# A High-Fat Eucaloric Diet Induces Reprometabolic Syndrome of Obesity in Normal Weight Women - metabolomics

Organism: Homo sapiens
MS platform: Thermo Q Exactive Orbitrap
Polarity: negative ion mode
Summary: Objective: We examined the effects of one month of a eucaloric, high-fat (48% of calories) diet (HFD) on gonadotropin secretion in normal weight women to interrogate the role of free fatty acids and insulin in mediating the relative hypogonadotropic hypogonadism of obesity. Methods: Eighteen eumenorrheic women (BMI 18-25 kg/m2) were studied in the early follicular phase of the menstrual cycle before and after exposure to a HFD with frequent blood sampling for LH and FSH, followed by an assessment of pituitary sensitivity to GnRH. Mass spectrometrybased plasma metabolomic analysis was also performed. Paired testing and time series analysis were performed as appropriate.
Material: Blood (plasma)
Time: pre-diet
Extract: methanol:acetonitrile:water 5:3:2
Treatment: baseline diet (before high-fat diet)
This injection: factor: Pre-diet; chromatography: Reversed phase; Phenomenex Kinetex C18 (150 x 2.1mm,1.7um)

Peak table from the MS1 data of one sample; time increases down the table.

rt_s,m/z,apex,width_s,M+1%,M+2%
221,137.009,7.1e4,3,-,-
221,768.548,6.5e4,2,-,-
222,179.093,1.0e5,5,-,-
222,265.121,1.1e5,5,-,-
222,129.032,9.6e4,13,-,-
222,158.059,7.6e4,2,-,-
222,84.008,3.7e5,63,-,-
222,109.003,3.4e5,16,-,-
222,121.014,2.6e5,5,-,-
222,107.011,2.2e5,5,-,-
222,140.939,1.2e5,14,-,-
222,83.000,8.7e4,8,-,-
222,114.948,7.5e4,5,-,-
222,76.987,6.7e4,3,-,-
222,109.022,6.2e4,2,-,-
223,136.014,3.7e5,21,-,-
223,172.026,3.5e5,2,-,-
223,162.041,3.5e5,5,-,-
223,213.053,3.0e5,5,-,-
223,171.030,2.9e5,11,-,-
223,175.025,2.9e5,5,-,-
223,144.030,2.8e5,2,-,-
223,198.042,2.7e5,12,-,-
223,168.031,2.6e5,2,-,-
223,148.014,2.5e5,13,-,-
223,130.027,2.5e5,5,-,-
223,144.043,2.5e5,23,-,-
223,133.998,2.4e5,5,-,-
223,227.068,2.3e5,24,-,-
223,160.025,2.2e5,6,-,-
223,162.030,2.2e5,32,-,-
223,212.057,2.0e5,26,-,-
223,149.009,2.0e5,5,-,-
223,202.037,2.0e5,6,-,-
223,121.003,1.9e5,23,-,-
223,184.026,1.9e5,6,-,-
223,195.042,1.8e5,6,-,-
223,183.042,1.7e5,15,-,-
223,161.010,1.6e5,11,-,-
223,239.069,1.6e5,24,-,-
223,171.042,1.5e5,12,-,-
223,199.037,1.4e5,11,-,-
223,211.037,1.3e5,4,-,-
223,146.022,1.3e5,5,-,-
223,221.058,1.2e5,32,-,-
223,124.998,1.1e5,34,-,-
223,187.025,1.1e5,11,-,-
223,79.016,8.5e4,6,-,-
223,197.046,8.5e4,4,-,-
223,142.015,2.2e5,4,-,-
223,183.030,1.2e5,5,-,-
223,207.042,1.2e5,5,-,-
223,105.027,5.0e4,3,-,-
224,106.051,8.5e4,2,-,-
224,66.016,7.8e4,5,-,-
224,106.037,3.4e5,6,-,-
224,611.384,9.9e4,3,-,-
224,185.074,8.8e4,2,-,-
224,248.080,8.6e4,7,-,-
224,246.100,8.3e4,4,-,-
224,159.942,8.3e4,8,-,-
224,236.094,7.7e4,3,-,-
224,534.355,6.8e4,3,-,-
224,688.582,6.6e4,4,-,-
224,153.030,6.4e4,5,-,-
224,297.153,6.0e4,5,-,-
224,100.925,5.2e4,13,-,-
225,87.839,1.2e5,2,-,-
225,192.089,1.2e5,3,-,-
225,259.095,1.1e5,8,-,-
225,201.097,1.0e5,6,-,-
225,147.055,9.5e4,15,-,-
225,215.093,8.8e4,8,-,-
225,467.287,8.7e4,3,-,-
225,309.122,7.9e4,2,-,-
225,245.116,7.1e4,3,-,-
225,220.084,6.8e4,3,-,-
225,139.061,6.5e4,4,-,-
225,885.551,2.9e5,3,71,-
225,595.495,2.0e5,5,-,-
225,890.466,1.8e5,2,67,-
225,194.049,1.5e5,2,-,-
225,256.236,1.2e5,4,-,-
225,201.957,1.1e5,10,-,-
225,866.465,1.1e5,3,-,-
225,857.519,1.0e5,2,-,-
225,740.525,9.8e4,3,-,-
225,87.951,9.1e4,3,-,-
225,206.068,9.0e4,7,-,-
225,178.066,8.8e4,6,-,-
225,151.070,8.5e4,10,-,-
225,473.385,8.5e4,5,-,-
225,124.058,7.5e4,3,-,-
225,453.272,6.9e4,5,-,-
225,700.529,2.6e5,4,71,-
225,207.088,8.9e4,2,-,-
225,137.071,8.3e4,4,-,-
225,258.100,7.6e4,2,-,-
225,99.007,6.2e4,5,-,-
225,155.045,5.5e4,4,-,-
226,134.893,3.7e5,2,-,-
226,722.514,2.3e5,4,39,-
226,768.547,2.2e5,4,-,-
226,724.529,9.0e4,3,-,-
226,742.540,8.5e4,4,-,-
226,818.591,8.3e4,5,-,-
226,842.592,7.2e4,6,-,-
226,403.325,6.8e4,3,-,-
226,596.498,6.4e4,4,-,-
226,536.382,4.3e4,1,-,-
227,256.846,3.6e5,3,-,-
227,351.203,2.0e5,2,-,-
227,201.906,9.7e4,2,-,-
227,257.847,8.6e4,2,-,-
227,174.886,7.6e4,3,-,-
227,207.105,6.9e4,4,-,-
227,239.060,3.8e4,1,-,-
227,242.176,3.5e4,3,-,-
227,164.034,7.6e4,2,-,-
227,859.530,7.0e4,3,-,-
227,189.016,3.7e4,3,-,-
227,101.932,3.3e5,4,-,-
227,778.561,3.3e5,4,50,13
227,850.561,3.2e5,3,52,23
227,173.056,2.7e5,1,-,-
227,262.976,2.4e5,2,-,-
227,116.034,2.0e5,2,-,-
227,524.279,1.8e5,4,25,-
227,316.948,1.5e5,2,-,-
227,330.964,1.4e5,2,-,-
227,826.562,1.1e5,4,52,-
227,828.577,1.1e5,4,61,-
227,102.955,1.0e5,3,-,-
227,252.904,1.0e5,2,-,-
227,129.975,9.6e4,2,-,-
227,154.995,9.6e4,2,-,-
227,342.873,7.5e4,2,-,-
227,341.109,7.5e4,3,-,-
227,102.018,7.4e4,4,-,-
227,185.915,7.4e4,2,-,-
227,320.891,6.7e4,2,-,-
227,857.676,6.5e4,5,-,-
227,876.576,6.4e4,2,-,-
227,274.886,6.3e4,2,-,-
227,146.965,5.2e4,2,-,-
227,144.066,4.5e4,5,-,-
227,266.919,4.1e4,2,-,-
228,569.366,2.5e5,5,-,-
228,134.046,2.5e5,2,-,-
228,747.567,2.4e5,4,-,-
228,71.012,2.3e5,6,-,-
228,564.331,2.1e5,4,34,-
228,128.958,2.0e5,3,-,-
228,194.988,2.0e5,3,-,-
228,387.115,1.7e5,1,-,-
228,478.295,1.7e5,4,26,-
228,145.923,1.6e5,3,-,-
228,480.310,1.4e5,4,29,-
228,98.938,1.2e5,4,-,-
228,342.000,1.2e5,1,-,-
228,636.351,1.0e5,4,-,-
228,159.040,9.3e4,2,-,-
228,634.335,9.3e4,2,-,-
228,461.965,8.2e4,1,-,-
228,142.928,7.4e4,4,-,-
228,130.050,7.4e4,2,-,-
228,117.054,6.8e4,5,-,-
228,216.062,6.6e4,2,-,-
228,538.316,6.6e4,3,-,-
228,102.931,5.8e4,4,-,-
228,276.992,5.6e4,3,-,-
228,113.925,4.4e4,3,-,-
228,344.980,4.3e4,1,-,-
228,142.050,4.1e4,3,-,-
228,656.320,3.7e4,1,-,-
228,189.058,3.5e4,4,-,-
228,836.537,2.3e5,7,-,-
228,476.279,1.6e5,4,-,-
228,348.998,1.3e5,3,-,-
228,793.583,8.4e4,6,-,-
228,203.082,7.8e4,2,-,-
228,92.727,6.3e4,3,-,-
228,131.070,4.8e4,9,-,-
228,84.989,4.2e4,2,-,-
228,890.591,3.8e4,3,-,-
228,347.003,3.2e5,4,-,-
228,155.990,2.2e5,2,-,-
228,172.997,1.4e5,4,-,-
228,856.512,8.3e4,4,-,-
228,146.024,5.5e4,22,-,-
228,368.986,3.6e4,1,-,-
228,306.077,3.5e4,2,-,-
229,209.004,6.6e4,4,-,-
229,170.006,5.9e4,2,-,-
229,160.024,3.9e4,3,-,-
229,348.001,3.0e5,4,-,-
229,156.990,2.6e5,3,-,-
229,816.578,2.5e5,6,45,-
229,761.582,2.3e5,4,40,-
229,142.974,1.9e5,4,-,-
229,786.530,1.8e5,4,44,-
229,578.347,1.7e5,4,-,-
229,215.009,1.2e5,15,-,-
229,810.531,1.2e5,4,47,-
229,506.325,8.5e4,4,-,-
229,137.023,7.2e4,6,-,-
229,650.366,6.6e4,4,-,-
229,552.332,6.4e4,5,-,-
229,638.278,5.8e4,6,-,-
229,666.400,5.6e4,4,-,-
229,164.071,5.2e4,2,-,-
229,648.350,5.2e4,2,-,-
229,208.934,5.0e4,10,-,-
229,223.020,4.9e4,2,-,-
229,113.023,4.4e4,21,-,-
229,477.282,4.4e4,2,-,-
229,819.595,4.3e4,2,-,-
229,652.385,4.3e4,3,-,-
229,92.839,4.1e4,2,-,-
229,162.019,3.4e4,3,-,-
229,272.884,2.7e5,3,-,-
229,864.577,1.8e5,6,61,-
229,792.578,1.7e5,7,-,-
229,241.092,1.3e5,4,-,-
229,187.119,7.5e4,3,-,-
229,273.884,6.4e4,2,-,-
229,115.002,6.2e4,7,-,-
229,840.577,6.0e4,5,-,-
229,116.914,5.5e4,6,-,-
229,570.369,5.4e4,5,-,-
229,114.948,5.4e4,4,-,-
229,213.085,5.0e4,5,-,-
229,638.369,4.7e4,4,-,-
229,378.242,4.5e4,4,-,-
229,680.415,3.7e4,3,-,-
229,293.016,3.5e4,1,-,-
230,588.331,3.7e5,4,36,-
230,192.911,2.0e5,4,-,-
230,299.099,1.9e5,13,-,-
230,156.944,1.4e5,4,-,-
230,748.569,1.0e5,5,-,-
230,198.931,8.2e4,9,-,-
230,145.032,7.9e4,14,-,-
230,217.046,6.6e4,5,-,-
230,171.138,5.2e4,26,-,-
230,176.894,5.2e4,3,-,-
230,450.263,4.7e4,2,-,-
230,171.047,4.6e4,13,-,-
230,138.970,4.4e4,5,-,-
230,171.019,4.2e4,6,-,-
230,183.934,4.0e4,2,-,-
230,193.099,3.4e4,2,-,-
230,289.946,3.2e4,3,-,-
230,116.923,2.6e5,10,-,-
230,116.924,2.5e5,1,-,-
230,131.081,2.5e5,8,-,-
230,221.121,1.3e5,15,-,-
230,165.018,1.3e5,6,-,-
230,325.913,7.3e4,9,-,-
230,640.293,7.1e4,7,-,-
230,103.039,6.9e4,27,-,-
230,203.030,5.8e4,7,-,-
230,201.957,5.7e4,8,-,-
230,114.055,5.5e4,5,-,-
230,240.077,4.4e4,2,-,-
230,303.961,3.8e4,2,-,-
230,199.170,3.8e4,4,-,-
230,239.078,3.8e5,15,-,-
230,171.102,7.6e4,14,-,-
230,171.498,4.1e4,10,-,-
230,201.113,3.9e4,4,-,-
230,299.045,3.9e4,9,-,-
230,207.088,3.6e4,4,-,-
230,119.932,3.4e4,2,-,-
231,187.097,1.9e5,6,-,-
231,198.078,1.7e5,15,-,-
231,174.933,1.1e5,15,-,-
231,344.006,1.1e5,6,-,-
231,191.093,8.0e4,20,-,-
231,117.931,6.1e4,5,-,-
231,116.894,5.8e4,3,-,-
231,339.928,5.5e4,7,-,-
231,170.046,4.6e4,4,-,-
231,131.060,3.8e4,5,-,-
231,221.082,3.4e4,2,-,-
231,175.079,3.3e4,4,-,-
231,145.061,1.2e5,4,-,-
231,201.135,8.5e4,4,-,-
231,142.943,7.6e4,11,-,-
231,365.219,5.9e4,5,-,-
231,227.202,5.7e4,7,-,-
231,288.948,4.8e4,8,-,-
231,608.320,4.8e4,9,-,-
231,613.264,3.9e4,3,-,-
231,165.041,3.6e4,2,-,-
231,279.233,3.4e4,6,-,-
231,103.002,1.3e5,6,-,-
231,233.867,9.6e4,12,-,-
231,211.919,8.9e4,19,-,-
231,88.039,7.7e4,5,-,-
231,106.043,7.1e4,10,-,-
231,556.353,6.6e4,5,-,-
231,94.003,6.0e4,9,-,-
231,155.035,5.9e4,6,-,-
231,241.144,5.8e4,7,-,-
231,542.337,5.3e4,7,-,-
231,149.082,4.8e4,21,-,-
231,197.083,4.5e4,4,-,-
231,302.963,4.0e4,7,-,-
231,622.335,3.8e4,6,-,-
231,134.059,3.8e4,6,-,-
231,175.098,3.6e4,5,-,-
231,116.935,3.6e4,8,-,-
231,203.057,3.4e4,3,-,-
232,157.086,7.0e4,20,-,-
232,116.070,6.4e4,9,-,-
232,232.869,1.1e5,11,-,-
232,126.066,6.1e4,25,-,-
232,126.055,4.5e4,32,-,-
232,172.070,3.8e4,9,-,-
233,271.941,2.3e5,14,-,-
233,172.062,1.8e5,16,-,-
233,164.082,1.1e5,20,-,-
233,612.262,8.8e4,6,-,-
233,146.054,7.3e4,17,-,-
233,158.054,5.0e4,5,-,-
233,171.077,4.5e4,24,-,-
233,179.093,4.3e4,3,-,-
233,160.070,4.1e4,8,-,-
233,172.051,3.6e4,4,-,-
233,199.073,3.5e4,3,-,-
233,176.057,3.5e4,5,-,-
233,148.070,3.4e4,4,-,-
233,297.244,3.2e4,3,-,-
233,170.072,2.9e4,3,-,-
233,289.897,6.5e4,18,-,-
233,99.007,3.5e4,10,-,-
233,112.936,3.5e4,6,-,-
233,274.884,3.3e4,2,-,-
233,232.975,2.8e4,2,-,-
233,142.040,1.4e5,19,-,-
233,176.970,1.3e5,15,-,-
233,219.851,1.1e5,15,-,-
233,228.064,8.9e4,3,-,-
233,242.080,7.5e4,2,-,-
233,136.990,6.8e4,23,-,-
233,168.042,6.6e4,3,-,-
233,211.073,5.6e4,10,-,-
233,276.948,5.2e4,5,-,-
233,151.070,4.5e4,3,-,-
233,134.054,4.0e4,7,-,-
233,175.861,3.9e4,11,-,-
233,274.932,3.4e4,5,-,-
233,164.065,3.3e4,5,-,-
233,119.961,3.2e4,11,-,-
234,129.054,1.7e5,30,-,-
234,90.008,1.2e5,3,-,-
234,116.948,9.8e4,14,-,-
234,94.040,9.7e4,6,-,-
234,238.969,7.0e4,10,-,-
234,104.034,5.5e4,7,-,-
234,174.863,5.4e4,15,-,-
234,290.894,5.2e4,20,-,-
234,239.092,4.4e4,6,-,-
234,130.086,1.2e5,6,-,-
234,113.071,5.0e4,2,-,-
234,129.045,5.0e4,20,-,-
234,213.935,4.1e4,14,-,-
235,100.003,1.7e5,9,-,-
235,233.924,3.2e4,5,-,-
235,163.952,2.3e5,18,-,-
235,222.955,2.0e5,16,-,-
235,176.949,2.0e5,16,-,-
235,208.940,1.1e5,14,-,-
235,130.964,8.6e4,13,-,-
235,276.874,6.4e4,2,-,-
235,178.965,5.8e4,12,-,-
235,146.994,5.8e4,7,-,-
235,240.945,5.8e4,6,-,-
235,254.997,5.7e4,6,-,-
235,311.897,5.6e4,8,-,-
235,242.941,5.3e4,2,-,-
235,292.891,5.1e4,11,-,-
235,210.900,5.0e4,15,-,-
235,258.940,3.7e4,2,-,-
235,162.930,3.3e4,3,-,-
235,199.170,3.3e4,2,-,-
235,215.914,2.6e4,3,-,-
235,274.879,7.1e4,2,-,-
235,292.946,6.7e4,7,-,-
236,232.925,2.2e5,12,-,-
236,207.942,2.1e5,16,-,-
236,193.926,8.3e4,17,-,-
236,98.971,6.4e4,4,-,-
236,218.006,3.4e4,9,-,-
236,240.982,6.4e4,6,-,-
236,162.967,5.5e4,4,-,-
236,312.899,4.2e4,7,-,-
236,210.931,3.8e4,3,-,-
236,84.989,3.8e4,6,-,-
